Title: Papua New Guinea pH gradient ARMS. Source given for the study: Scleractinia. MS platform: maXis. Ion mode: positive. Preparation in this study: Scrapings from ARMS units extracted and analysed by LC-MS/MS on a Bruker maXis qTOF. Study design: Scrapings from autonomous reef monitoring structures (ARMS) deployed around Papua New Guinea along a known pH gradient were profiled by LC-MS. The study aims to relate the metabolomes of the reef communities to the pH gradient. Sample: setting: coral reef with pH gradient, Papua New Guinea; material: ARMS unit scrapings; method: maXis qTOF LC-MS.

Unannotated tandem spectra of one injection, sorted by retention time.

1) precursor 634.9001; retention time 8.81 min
112.9646 / 0.111 | 157.0976 / 0.086 | 158.9603 / 0.164 | 159.9705 / 0.089
226.9489 / 1.000 | 227.9529 / 0.184 | 228.9578 / 0.104 | 237.1455 / 0.102
242.9393 / 0.133 | 261.1194 / 0.173 | 264.2547 / 0.089 | 294.9434 / 0.120
303.1438 / 0.124 | 315.1811 / 0.120 | 350.3595 / 0.166 | 416.8469 / 0.106
420.8916 / 0.095 | 473.2731 / 0.102 | 499.3583 / 0.120 | 575.2923 / 0.166
599.4075 / 0.100 | 632.5630 / 0.089

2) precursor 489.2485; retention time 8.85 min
113.0184 / 0.175 | 168.0794 / 0.066 | 179.0998 / 0.096 | 195.1006 / 0.098
200.9472 / 0.071 | 209.1145 / 0.995 | 210.1205 / 0.232 | 224.1366 / 1.000
225.1350 / 0.093 | 226.1388 / 0.064 | 227.1214 / 0.111 | 255.1028 / 0.172
256.1037 / 0.076 | 257.1253 / 0.063 | 264.9771 / 0.089 | 288.0835 / 0.108
289.0893 / 0.165 | 313.1629 / 0.101 | 317.0832 / 0.100 | 377.1068 / 0.124
378.1009 / 0.068 | 425.2751 / 0.079

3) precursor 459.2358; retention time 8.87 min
111.0016 / 0.057 | 112.0122 / 0.113 | 113.0204 / 0.310 | 137.0601 / 0.058
167.0641 / 0.121 | 168.0746 / 0.238 | 171.0680 / 0.057 | 179.1007 / 0.080
195.0976 / 0.151 | 209.1126 / 1.000 | 210.1176 / 0.120 | 224.1359 / 0.315
225.0912 / 0.132 | 225.1363 / 0.076 | 234.9681 / 0.167 | 259.0749 / 0.089
276.0742 / 0.062 | 287.0798 / 0.072 | 289.0706 / 0.061 | 347.0934 / 0.237
348.0985 / 0.151 | 349.0861 / 0.069

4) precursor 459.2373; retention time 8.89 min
96.9892 / 0.054 | 112.0116 / 0.346 | 113.0195 / 0.340 | 167.0650 / 0.106
168.0738 / 0.052 | 195.0969 / 0.138 | 209.1119 / 1.000 | 210.1149 / 0.180
211.1117 / 0.049 | 224.1354 / 0.682 | 225.0907 / 0.363 | 227.1246 / 0.109
234.9654 / 0.117 | 236.9618 / 0.050 | 242.1476 / 0.058 | 243.1005 / 0.074
258.0722 / 0.094 | 259.0765 / 0.081 | 287.0748 / 0.048 | 347.0948 / 0.312
348.0984 / 0.083 | 349.0970 / 0.058

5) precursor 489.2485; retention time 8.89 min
107.9617 / 0.076 | 113.0207 / 0.203 | 142.9796 / 0.158 | 167.0666 / 0.082
168.0730 / 0.132 | 181.0241 / 0.067 | 182.0968 / 0.067 | 195.0925 / 0.093
209.1117 / 0.674 | 210.1133 / 0.163 | 217.1146 / 0.093 | 224.1360 / 1.000
225.1405 / 0.090 | 242.1471 / 0.128 | 256.1001 / 0.068 | 257.1278 / 0.072
281.1290 / 0.087 | 289.0920 / 0.157 | 290.0923 / 0.072 | 319.2221 / 0.078
377.1034 / 0.250 | 379.1157 / 0.096

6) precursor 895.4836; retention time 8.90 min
224.1312 / 0.064 | 226.9400 / 0.068 | 244.9225 / 0.049 | 347.0968 / 0.081
362.9391 / 0.057 | 424.8986 / 0.059 | 459.2192 / 1.000 | 459.3152 / 0.087
460.2235 / 0.254 | 460.3308 / 0.055 | 461.2194 / 0.189 | 461.3049 / 0.077
462.2045 / 0.107 | 472.9184 / 0.055 | 474.9765 / 0.049 | 555.9956 / 0.059
557.8703 / 0.058 | 647.1677 / 0.065 | 650.4882 / 0.052 | 694.8522 / 0.055
744.8887 / 0.062 | 893.6265 / 0.053

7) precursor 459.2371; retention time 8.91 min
112.0124 / 0.241 | 112.9688 / 0.093 | 113.0201 / 0.099 | 123.0409 / 0.062
141.1151 / 0.066 | 158.9549 / 0.067 | 168.0731 / 0.075 | 179.1030 / 0.110
195.0968 / 0.104 | 202.9428 / 0.110 | 209.1125 / 1.000 | 210.1149 / 0.166
224.1346 / 0.369 | 225.0895 / 0.188 | 227.0794 / 0.068 | 227.1242 / 0.105
232.9986 / 0.059 | 234.9673 / 0.166 | 242.1477 / 0.063 | 347.0920 / 0.310
393.2018 / 0.069 | 457.3079 / 0.093

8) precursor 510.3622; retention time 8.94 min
181.0535 / 0.884 | 187.0609 / 0.652 | 200.9469 / 0.782 | 239.9675 / 0.551
268.1221 / 0.667 | 288.9189 / 0.739 | 306.9467 / 0.608 | 336.2993 / 0.652
342.1864 / 0.565 | 361.2311 / 0.826 | 367.3162 / 0.695 | 368.3468 / 0.710
419.3336 / 0.754 | 431.0497 / 0.667 | 449.3168 / 0.551 | 469.3121 / 1.000
470.3350 / 0.608 | 470.3727 / 0.608 | 507.3332 / 0.739 | 508.3732 / 0.652
508.3851 / 0.580 | 508.5360 / 0.608

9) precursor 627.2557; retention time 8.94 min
164.0196 / 0.407 | 200.9515 / 0.528 | 217.1146 / 0.407 | 217.9512 / 0.537
226.9416 / 0.546 | 238.2411 / 0.454 | 283.1180 / 0.491 | 283.9726 / 0.426
310.9241 / 0.407 | 334.2914 / 0.426 | 340.3707 / 0.481 | 362.9277 / 0.537
367.3239 / 0.444 | 372.1764 / 0.593 | 423.2674 / 0.407 | 476.3264 / 0.435
491.3225 / 1.000 | 548.3354 / 0.435 | 585.2115 / 0.472 | 592.2541 / 0.491
624.6148 / 0.417 | 625.6548 / 0.694

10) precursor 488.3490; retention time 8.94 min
158.9641 / 0.900 | 162.9508 / 0.800 | 192.1884 / 0.743 | 200.9505 / 0.714
216.9256 / 0.815 | 218.9277 / 0.743 | 224.1401 / 0.629 | 226.9538 / 0.900
294.0889 / 0.743 | 313.0861 / 0.629 | 335.1725 / 0.686 | 352.8954 / 0.929
377.1001 / 0.829 | 421.3207 / 0.657 | 430.2114 / 0.657 | 435.8977 / 0.815
444.8771 / 0.815 | 451.8981 / 0.657 | 461.3520 / 0.729 | 467.3604 / 1.000
485.3885 / 0.757 | 486.2593 / 0.672

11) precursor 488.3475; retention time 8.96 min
158.9533 / 0.241 | 200.9531 / 0.282 | 201.9572 / 0.241 | 216.9321 / 0.382
224.1336 / 0.547 | 226.9477 / 1.000 | 249.1508 / 0.335 | 256.1226 / 0.376
284.8745 / 0.318 | 317.0804 / 0.306 | 336.9335 / 0.735 | 366.8955 / 0.335
377.1038 / 0.288 | 378.0378 / 0.124 | 404.9090 / 0.376 | 418.3180 / 0.235
450.3283 / 0.347 | 470.4573 / 0.153 | 478.4119 / 0.200 | 480.8440 / 0.276
485.3565 / 0.259 | 485.3978 / 0.223

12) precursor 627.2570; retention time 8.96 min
158.9633 / 0.366 | 200.9551 / 1.000 | 216.9250 / 0.655 | 276.2375 / 0.345
277.1578 / 0.317 | 288.9129 / 0.310 | 301.1400 / 0.331 | 311.2916 / 0.352
328.8795 / 0.366 | 341.9054 / 0.290 | 342.8518 / 0.441 | 357.1336 / 0.297
363.2298 / 0.310 | 420.8822 / 0.310 | 444.3678 / 0.400 | 465.2185 / 0.407
493.2959 / 0.324 | 521.2003 / 0.324 | 549.2193 / 0.290 | 567.2191 / 0.531
568.2238 / 0.324 | 591.2769 / 0.455
